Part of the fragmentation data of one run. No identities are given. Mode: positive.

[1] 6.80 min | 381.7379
104.1023=78
144.1731=69
149.0233=75
158.0349=74
167.0425=74
184.0747=67
192.9555=100
245.1553=75
282.1599=76
299.6779=82
321.6593=68
325.2098=68
342.2083=71
359.2624=70

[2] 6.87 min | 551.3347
135.0812=66
158.0778=68
184.0730=74
253.0703=57
343.3021=58
360.3000=74
364.2812=59
454.8477=56
480.3261=55
481.2478=80
489.2808=64
511.3430=56
549.2890=100
549.4849=56

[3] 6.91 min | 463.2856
99.0780=64
104.1085=99
131.0883=78
155.0724=75
169.0982=56
184.0714=84
195.1134=58
201.0513=56
223.1528=100
251.0581=85
277.0180=59
280.2603=66
283.1530=60
294.3168=64

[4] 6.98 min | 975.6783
104.1083=7
466.3299=4
488.3030=3
510.2928=15
510.3912=100
510.5715=3
511.2913=4
511.3938=24
512.3984=9
513.3952=2
532.3743=19
533.3779=8
534.3935=3
745.6826=3

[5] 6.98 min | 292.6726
104.1054=21
130.9995=18
136.9305=44
158.9627=19
161.9601=21
172.9520=48
180.9578=23
184.0736=55
192.9562=100
208.0073=22
210.9668=68
216.9769=22
228.9777=49
236.9836=22

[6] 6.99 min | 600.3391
104.1049=64
135.1178=15
184.0710=23
292.1516=15
292.6893=19
294.9784=17
343.1592=15
441.2093=15
473.2957=100
474.3105=24
483.8668=16
532.3762=83
533.3737=40
543.2975=20

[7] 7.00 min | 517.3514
158.1030=84
176.9933=86
182.1241=77
273.0275=77
279.0353=75
281.0602=81
299.1523=83
311.2861=100
321.1882=77
375.2299=82
413.2646=75
456.3009=77
458.1861=84
460.1009=81

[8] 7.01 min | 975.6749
184.0692=22
302.2479=22
334.2839=20
386.3912=18
399.1542=19
481.3172=29
510.3947=100
511.3869=30
519.3083=23
530.8458=19
532.3727=51
533.3721=22
660.2509=19
902.5068=19

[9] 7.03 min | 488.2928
132.1087=20
168.9635=22
175.1080=22
176.9914=89
177.1125=19
184.0700=36
229.0688=20
275.1362=20
288.9793=19
289.1552=19
427.2589=23
445.2685=100
446.2653=49
451.3661=21

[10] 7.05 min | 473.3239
104.1083=62
109.0949=67
110.0636=70
120.9693=74
124.9992=62
135.0781=69
163.1472=100
184.0796=72
237.0344=62
253.0830=61
311.0823=64
315.0861=62
372.0330=63
437.3375=62

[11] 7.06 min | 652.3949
109.1011=8
149.0981=6
184.0727=100
185.0759=10
194.0859=5
295.0221=6
341.3004=6
451.3276=6
468.3936=5
469.3494=17
471.3477=6
595.3411=7
596.3730=5
650.4254=5

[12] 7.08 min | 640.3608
155.0060=11
184.0730=100
185.0753=10
189.1139=6
216.1205=11
224.0961=6
246.1659=6
260.0452=6
341.3031=89
342.3086=14
409.2370=6
473.7546=7
638.3697=6
638.4340=7

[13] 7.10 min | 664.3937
124.9995=6
168.9690=6
177.0493=7
184.0736=100
185.0795=10
198.0966=6
313.2760=6
437.2596=6
445.0805=6
473.4088=6
477.3466=7
483.3693=18
603.3539=7
661.4066=6

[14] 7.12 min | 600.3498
154.9389=21
184.0711=89
203.0584=48
238.0905=21
290.0854=88
315.2357=20
323.0931=21
330.1498=20
337.6885=20
420.3045=34
438.3164=100
439.3198=37
453.2419=25
515.2725=22

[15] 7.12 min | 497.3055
107.9633=11
119.0830=12
137.0961=11
152.0762=12
181.1644=12
184.0730=37
237.1088=11
271.1703=11
325.2251=11
339.3326=12
379.2473=12
437.2669=100
438.2704=32
455.3167=12

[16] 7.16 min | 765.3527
184.0714=16
226.1077=10
283.0179=57
352.1522=12
382.2311=13
443.2430=13
483.3666=32
500.9367=11
505.3496=100
506.3524=19
524.3550=10
543.3616=10
543.3941=11
762.4861=11

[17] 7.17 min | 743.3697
104.1060=5
125.0602=5
143.0684=5
184.0721=21
217.1077=4
341.3030=7
409.2677=6
483.0864=5
483.3667=100
484.3683=24
485.3808=8
559.3572=5
685.3755=5
741.4551=5

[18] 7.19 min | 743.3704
143.0686=14
184.0700=63
286.0733=16
337.9174=16
341.3053=21
405.1400=17
413.1750=15
483.3640=100
484.3720=74
485.3608=29
485.3872=15
527.7865=17
668.3492=15
704.4586=17

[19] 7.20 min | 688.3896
104.1072=25
184.0743=100
207.9971=47
350.8804=24
413.7335=25
483.3724=29
503.2074=24
505.3450=43
554.3510=38
555.3683=30
627.3593=29
629.3416=73
630.3323=30
686.4233=25

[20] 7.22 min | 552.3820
104.1063=9
155.0672=9
184.0713=100
185.0779=14
245.1893=9
249.1472=9
250.9505=11
262.9229=9
282.9115=9
283.0554=10
293.0463=10
445.2053=10
461.3052=11
508.3549=9

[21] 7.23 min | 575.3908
146.9792=78
154.0865=63
178.9794=50
184.0720=100
189.0536=53
277.1569=52
286.8755=52
295.1523=53
364.6958=63
369.3333=60
402.1699=51
515.3021=64
516.3151=57
573.3668=86

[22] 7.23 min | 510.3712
102.0575=16
104.1073=100
155.0095=23
183.1031=15
184.0736=22
238.9812=15
265.2552=21
304.7756=14
339.2934=29
341.3029=22
367.3238=19
389.8259=15
425.2531=15
467.3130=18

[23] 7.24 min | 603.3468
104.1099=100
107.0506=49
149.0210=45
158.9600=86
168.1006=53
182.0490=48
309.1340=44
381.8395=46
445.2649=82
447.2699=53
465.3452=48
490.3140=47
535.3045=44
561.3235=52

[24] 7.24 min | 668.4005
150.1285=20
184.0734=100
236.1285=20
253.1054=35
342.2929=21
482.1866=20
483.3659=38
485.3618=76
486.3823=20
489.3770=20
548.2222=20
607.3344=25
609.3549=89
610.3551=41

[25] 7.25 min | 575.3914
146.0890=82
158.0791=100
211.1506=87
219.0074=92
220.9348=84
295.2418=96
314.2856=96
370.3384=89
445.2547=84
445.2863=90
516.3044=94
543.3274=90
573.3653=99
573.4935=83

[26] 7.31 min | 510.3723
104.1064=100
111.0791=20
121.1034=23
145.1215=21
168.0781=25
184.0752=71
206.0292=21
339.2972=41
421.1892=20
436.1917=20
451.3172=21
455.3257=21
467.3103=40
486.3403=20

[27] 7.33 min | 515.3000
206.1115=100
235.0322=50
273.0772=60
279.0357=49
283.0862=55
287.0848=57
311.1777=50
312.3092=55
378.3364=55
409.2898=69
464.3289=50
498.3056=51
505.3048=54
513.3430=50

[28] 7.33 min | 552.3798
98.9850=9
161.1254=9
184.0730=100
185.0753=14
239.1507=8
291.1455=8
311.1356=9
328.7332=9
369.3336=11
380.0881=8
389.1665=10
464.3460=8
483.3482=14
532.3195=9

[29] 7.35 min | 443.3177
91.0533=65
109.0639=62
133.1034=59
138.0575=56
145.1023=62
149.1341=100
166.0608=93
185.1285=69
201.1650=71
203.1849=58
221.1545=67
239.1691=55
255.0597=62
309.2237=56

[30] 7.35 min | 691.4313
152.0678=21
184.0715=100
217.1233=23
247.0974=17
284.1350=19
292.1718=21
293.1326=17
330.9089=17
412.1492=18
413.2812=17
509.4028=21
548.5068=18
603.3735=17
613.3479=17

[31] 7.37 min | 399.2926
110.0683=59
121.0990=53
129.0210=53
133.1011=62
143.0860=63
144.9057=59
147.1157=57
159.1161=100
160.1219=53
181.0976=53
199.1460=53
214.0062=66
249.1660=56
397.2455=64

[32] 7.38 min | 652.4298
109.0621=7
155.0356=8
184.0750=100
185.0731=18
214.1460=10
216.1616=19
226.1392=7
325.0135=8
328.8892=7
376.3231=12
467.3723=23
468.3731=8
577.2562=8
650.4330=12

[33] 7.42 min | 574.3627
104.1060=31
105.1088=9
146.9803=9
150.1263=5
226.8936=4
248.0827=5
311.2480=5
369.3322=11
370.3382=6
406.2677=5
461.2750=7
515.3108=100
516.1078=5
516.3150=24

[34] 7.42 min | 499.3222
95.0860=21
158.9641=31
164.1226=23
175.1135=21
287.1678=34
316.1227=24
396.3170=20
397.2288=23
439.2794=100
440.2853=29
441.2845=30
456.3221=20
497.3659=31
499.3257=25

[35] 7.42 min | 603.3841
104.1085=100
153.0543=53
184.0725=85
191.1090=53
219.0544=57
244.0288=55
262.0101=56
264.9335=58
339.2954=63
407.2430=55
420.3023=54
438.6755=61
445.2651=82
488.3116=62

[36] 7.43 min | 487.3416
111.0431=75
149.1379=61
168.9638=64
178.1180=67
200.9555=76
211.0638=66
215.0259=68
247.0538=64
291.1524=63
444.3100=88
449.2973=63
451.3329=63
485.3177=65
485.3513=100

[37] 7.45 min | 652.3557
107.9674=9
184.0730=72
210.1427=8
217.1002=9
220.9823=9
341.3000=11
375.1962=9
427.7612=9
467.3734=100
468.3764=35
469.3740=16
479.3121=13
518.3397=11
650.4406=17

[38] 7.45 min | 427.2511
131.0862=61
140.0761=60
159.1090=56
179.1849=55
181.1250=53
184.0715=100
190.1283=59
225.9924=54
237.1608=56
244.1099=55
270.1977=55
279.2075=55
346.1189=53
381.3251=52

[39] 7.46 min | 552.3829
104.1073=40
125.0038=4
155.0117=7
173.0177=9
184.0735=100
185.0741=9
249.0699=3
250.1200=3
261.1235=3
369.3366=48
370.3390=7
382.3310=6
534.3909=9
535.3920=4

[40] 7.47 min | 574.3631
104.1052=50
105.1123=19
110.0229=14
118.0654=14
146.9790=19
167.0656=21
369.3385=32
403.6655=16
409.3343=18
455.0199=15
489.2997=63
515.3093=100
516.3171=28
572.3483=20

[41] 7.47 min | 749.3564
184.0723=30
269.0935=19
283.0197=100
284.0202=21
313.2717=12
368.0762=12
467.3707=13
468.3783=15
469.3297=11
489.3564=54
490.3605=13
530.3163=12
564.3711=11
678.4442=12

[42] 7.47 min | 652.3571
124.9993=19
127.0761=8
158.9932=9
184.0743=100
185.0767=14
216.1618=11
253.1761=8
323.1829=8
409.9353=9
443.2779=9
467.3752=33
468.3742=14
597.3488=12
650.4405=13

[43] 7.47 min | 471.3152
123.0384=14
149.1383=14
205.0132=13
239.0652=15
267.1025=21
269.0315=16
299.1295=13
311.1786=13
328.1282=14
329.1023=20
368.2595=16
464.3387=14
468.3528=16
469.3307=100

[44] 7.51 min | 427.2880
105.0674=36
107.0855=30
123.0803=31
135.1204=35
147.1182=49
157.0992=30
169.0522=30
184.0733=100
187.1138=31
199.1460=40
213.1657=34
215.1053=31
261.0612=34
355.0588=30

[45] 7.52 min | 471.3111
100.0832=28
119.0448=28
121.1006=59
145.0424=30
175.1113=32
184.0716=31
191.1040=29
191.1508=33
207.0502=39
221.0565=29
240.0971=28
268.0954=30
285.1466=28
469.3257=100

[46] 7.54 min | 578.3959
104.1071=37
159.1138=16
184.0738=100
185.0798=26
239.1115=17
310.0249=15
377.1250=17
377.2701=15
408.1405=15
482.3636=15
513.3642=16
549.3343=15
575.4155=22
576.4045=18

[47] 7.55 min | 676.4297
184.0739=100
185.0742=32
264.9571=11
282.7055=10
341.3107=11
383.0478=10
410.2379=10
465.3689=10
494.4011=11
521.3220=10
551.5159=15
648.8895=10
673.4300=11
673.8184=11

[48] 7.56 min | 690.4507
142.0871=37
154.0854=72
184.0726=100
229.0304=22
273.1715=26
353.1112=21
425.1969=21
427.3130=25
481.3977=32
492.4055=50
510.4152=96
511.4160=27
583.2917=22
688.4590=22

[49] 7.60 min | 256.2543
88.0749=22
91.0533=20
93.0688=20
95.0840=21
102.0931=98
109.1004=19
116.1054=100
125.0951=21
128.1082=29
130.1215=52
135.1108=31
144.1398=21
156.1723=19
186.1865=18

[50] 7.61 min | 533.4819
184.0714=8
278.2457=100
279.2496=21
321.2458=8
429.2480=8
433.1036=8
437.3344=7
473.3094=12
474.3072=7
482.3490=7
494.3331=11
530.4158=8
531.2855=7
531.3528=11

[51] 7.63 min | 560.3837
99.0464=4
104.1063=43
105.1120=5
122.0598=5
136.9352=4
146.9793=9
169.9949=4
173.0103=4
293.1934=4
295.2108=5
307.2233=4
501.3309=100
502.3353=28
557.3768=5

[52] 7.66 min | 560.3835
98.9947=10
104.1068=28
158.9624=13
222.0183=10
295.1591=11
350.3422=15
380.3503=15
381.3612=13
398.3592=19
405.1526=10
501.3302=100
502.3318=21
503.3373=13
521.3466=10

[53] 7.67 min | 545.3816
151.0345=71
174.9921=100
183.0330=78
187.1893=77
197.1339=96
211.1386=73
239.0211=77
247.1284=82
279.1649=71
289.1823=71
330.7167=82
362.1461=77
461.2884=82
467.1973=82

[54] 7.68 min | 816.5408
184.0734=100
185.0849=12
190.0454=12
196.0622=12
243.9475=15
279.0518=12
316.1928=15
393.1805=14
401.2681=13
431.2140=14
528.8574=12
717.3800=12
798.5718=15
814.5690=15

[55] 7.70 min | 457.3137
137.0983=49
178.9984=56
184.0769=100
189.1361=51
198.1387=47
211.1593=46
212.0104=53
236.9861=46
245.0841=51
264.2506=47
320.6577=49
327.1801=54
351.3255=47
355.3582=46

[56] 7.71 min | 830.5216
184.0721=100
199.1176=18
237.0810=19
238.0903=24
297.1805=18
313.0273=18
342.2715=17
353.2679=26
370.1440=21
387.2415=21
424.8887=33
448.2984=18
558.4239=22
827.6188=21

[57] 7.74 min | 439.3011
133.1035=66
135.1173=67
147.1203=59
161.1254=57
173.0911=63
173.1335=57
181.0142=68
184.0729=100
270.1615=67
299.1494=67
306.1012=60
369.2408=79
387.2100=59
413.2465=72

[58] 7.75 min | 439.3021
93.0746=71
119.0879=74
149.0553=85
153.0199=71
173.0130=73
185.1286=71
211.0898=70
215.0143=75
227.1335=80
233.1383=81
285.0518=74
359.2930=69
382.2602=100
437.3232=83

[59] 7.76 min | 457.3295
52.0076=48
131.0018=74
133.1012=53
183.0602=50
185.1340=50
218.0599=58
218.1216=48
289.2470=52
293.1934=48
295.1903=100
314.2062=59
331.2249=80
343.2477=54
455.3138=50

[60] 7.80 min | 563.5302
104.1088=12
107.0816=12
109.1006=18
128.1059=14
135.1163=15
149.1312=12
156.1350=13
170.1516=18
184.0708=25
247.2395=40
265.2520=28
266.2548=20
282.2789=100
283.2797=30

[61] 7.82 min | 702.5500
164.9259=4
175.0995=4
184.0715=12
207.1146=4
226.9528=6
304.2581=100
305.2628=26
306.2668=12
313.0679=4
339.2791=6
362.9205=4
390.2411=4
421.2950=4
454.3248=4

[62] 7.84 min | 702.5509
184.0717=14
226.9540=13
227.1330=9
293.1315=9
304.2604=100
305.2613=40
381.2834=8
391.0447=9
439.3165=9
477.2172=10
514.3630=8
576.5273=8
641.3963=10
699.3607=14

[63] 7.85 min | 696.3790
187.0286=15
213.0602=18
288.9204=19
373.1894=17
409.2930=18
467.3649=16
483.3743=26
484.3755=17
486.3425=17
511.3909=100
512.3951=25
513.3913=17
637.3759=19
638.3678=29

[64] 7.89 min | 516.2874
104.1104=21
120.9625=17
176.9909=100
184.0656=17
220.1303=18
223.0751=17
229.0747=15
248.0283=32
315.1957=19
342.2918=17
427.2614=21
445.2671=99
446.2746=41
476.3133=16

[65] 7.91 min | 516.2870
107.9714=16
140.0430=14
174.9371=14
176.9928=63
192.0059=15
228.9758=13
242.9185=13
248.0346=20
313.2726=15
331.1010=13
365.2919=18
445.2661=100
480.3055=14
500.3869=14

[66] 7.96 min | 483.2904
104.1076=13
121.1013=10
124.9962=10
127.0395=10
136.0753=11
181.0468=12
184.0701=16
357.2394=100
358.2427=17
359.2510=13
371.1909=11
376.2385=10
441.3406=13
449.3450=11

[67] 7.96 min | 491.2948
104.1048=26
198.0748=29
217.0537=28
230.0709=29
376.3234=27
387.2385=29
402.3313=29
431.2803=41
453.3322=32
473.2956=100
474.3029=27
489.2547=29
489.3662=43
489.4052=37

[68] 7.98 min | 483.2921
104.1080=14
123.1197=14
124.9964=26
141.0126=14
141.0528=14
184.0714=31
245.1898=14
247.2509=15
275.1498=14
323.0533=14
357.2417=100
358.2465=19
439.1883=16
465.2171=14

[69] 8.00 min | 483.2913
104.1074=87
105.1098=34
124.9947=40
154.9384=36
163.0278=41
169.0449=59
184.0739=43
199.1732=39
313.2740=36
357.2368=100
358.2370=49
359.2658=36
415.2208=38
428.3281=39

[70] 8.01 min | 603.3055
141.0856=8
156.0974=8
262.9170=7
305.2411=7
321.1238=7
359.1527=7
443.2651=11
483.3631=8
499.3625=8
505.3488=100
506.3509=31
507.3467=9
543.2796=8
563.7635=7

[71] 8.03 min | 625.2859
138.0646=56
142.9475=88
156.1374=66
184.0802=54
199.0556=53
200.9544=57
226.9564=74
294.3127=74
341.0349=100
369.2137=56
465.2238=86
525.3972=54
541.3663=65
623.4155=57

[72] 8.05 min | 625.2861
127.1448=44
147.1615=42
161.1307=46
216.9215=64
252.1288=42
301.1393=44
338.2081=42
341.0404=100
341.3116=56
393.2926=43
432.1109=48
437.2374=46
483.2944=42
623.3696=67

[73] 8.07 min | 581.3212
115.0721=16
125.0600=24
141.0127=16
142.1256=22
143.0702=47
155.0102=44
184.0755=30
199.0988=89
267.2669=20
341.3017=28
435.2674=18
464.3102=19
483.3680=100
484.3742=28

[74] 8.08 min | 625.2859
110.1182=59
146.9803=65
200.9523=65
226.9597=66
288.9135=70
294.3090=100
323.1250=71
341.0425=76
369.3289=67
373.2749=64
465.2431=82
466.8672=62
505.3544=62
582.2965=67

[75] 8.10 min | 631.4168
155.0895=83
167.0700=71
177.0144=82
196.1068=68
220.9431=100
231.1396=67
246.1657=83
294.9435=74
317.2235=68
369.1787=67
502.4402=86
518.3108=67
533.4119=71
629.3926=90

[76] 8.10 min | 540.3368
155.0077=74
204.0675=68
217.0936=74
245.0834=70
251.1554=67
328.2024=67
339.2983=70
347.1998=72
358.2217=78
488.0424=72
489.3314=74
507.2921=70
537.3905=68
538.3090=100

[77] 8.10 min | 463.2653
145.0992=20
173.0074=19
175.9622=21
184.0710=21
187.0748=18
205.0552=19
205.1122=19
206.1110=18
251.1207=19
355.2226=100
356.2241=44
421.2934=23
443.3512=24
461.3130=18

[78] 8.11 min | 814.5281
131.0835=15
158.9624=15
184.0727=100
185.0736=14
186.0772=19
211.0575=14
226.9464=21
336.9197=16
390.1950=16
452.2922=16
472.9026=21
554.4621=21
811.4852=20
812.5992=17

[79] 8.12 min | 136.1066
91.0517=13
106.0652=48
119.0704=17
120.0804=28
121.0877=100
122.0922=15
134.0942=50

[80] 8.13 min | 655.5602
97.0638=11
114.9630=9
123.0776=9
165.1284=10
184.0733=11
339.2863=100
340.2951=14
379.1879=9
424.2849=9
485.3205=9
518.3292=10
599.4538=11
619.2711=10
641.3698=9

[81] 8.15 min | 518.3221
242.9227=44
243.9350=41
313.2799=50
339.1553=40
373.3046=44
381.2949=44
407.3304=41
439.3541=47
457.3172=38
476.3435=44
479.3889=39
486.3510=45
502.2840=100
516.3882=44

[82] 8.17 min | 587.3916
107.0508=90
123.0156=100
153.0514=82
259.1309=77
309.1895=82
321.1592=76
384.2616=84
389.1615=92
403.1836=80
443.3174=73
451.3146=75
459.2682=80
529.3331=87
584.3513=83

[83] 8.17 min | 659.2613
121.0655=30
125.0592=25
155.0125=25
218.1092=30
225.1068=27
255.1608=27
345.2295=27
376.3235=26
427.7677=27
516.4765=47
517.4672=25
534.4815=100
535.4900=96
640.4570=30

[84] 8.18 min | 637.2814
184.0677=23
220.1095=16
295.9422=16
320.7100=16
327.1357=17
337.0234=20
393.0873=30
398.3549=17
421.7548=17
447.2060=16
521.5141=17
525.1831=20
581.2376=100
582.2418=79

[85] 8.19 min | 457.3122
137.1330=49
147.1152=39
186.9879=37
189.1577=36
215.1044=47
215.1803=36
217.1671=36
243.0905=47
243.1743=36
302.0820=46
353.1961=46
411.3283=45
439.3145=100
440.3145=49

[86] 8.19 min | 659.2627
151.0394=44
207.9898=44
226.9472=41
261.2211=42
273.0670=50
313.2721=42
369.3358=40
457.3459=44
522.3970=44
534.4831=100
535.4868=67
560.3762=48
625.3878=44
657.4493=60

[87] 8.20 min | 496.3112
187.1049=4
226.9513=6
257.0882=4
417.9142=3
439.3139=8
440.3145=4
445.3105=3
453.3283=12
454.3359=8
455.3148=4
457.3297=100
458.3306=27
459.3219=6
494.3366=6

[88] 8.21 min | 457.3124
155.1738=20
161.1276=19
167.0725=20
185.0795=18
201.1046=22
201.1611=19
219.0686=20
247.0533=25
275.2384=19
313.3012=28
321.1310=18
439.3145=100
440.3215=44
455.3293=63

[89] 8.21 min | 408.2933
108.0411=62
123.0665=24
136.0771=26
140.0733=18
145.0657=19
150.0883=21
164.1071=23
171.1408=21
178.1187=85
206.1653=24
248.1573=20
250.1771=100
266.1671=19
266.1792=27

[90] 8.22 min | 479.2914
104.1096=19
295.6823=21
350.2547=18
353.3155=22
363.2755=20
376.1632=21
405.2744=34
419.2857=42
439.3193=30
441.3300=100
461.3022=77
461.3566=19
477.3467=25
477.3997=18

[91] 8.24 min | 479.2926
137.0611=17
171.0033=14
177.0891=15
180.1772=14
184.0674=20
207.9673=16
213.0114=15
222.1553=14
281.1843=14
283.2538=14
405.2818=18
441.3331=100
477.3144=16
477.3881=22

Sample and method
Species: Acropora yongei
Instrument: maXis
This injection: material: coral tissue extract; method: C18 UPLC, positive ESI, maXis Q-TOF; extract: 70% methanol
Project: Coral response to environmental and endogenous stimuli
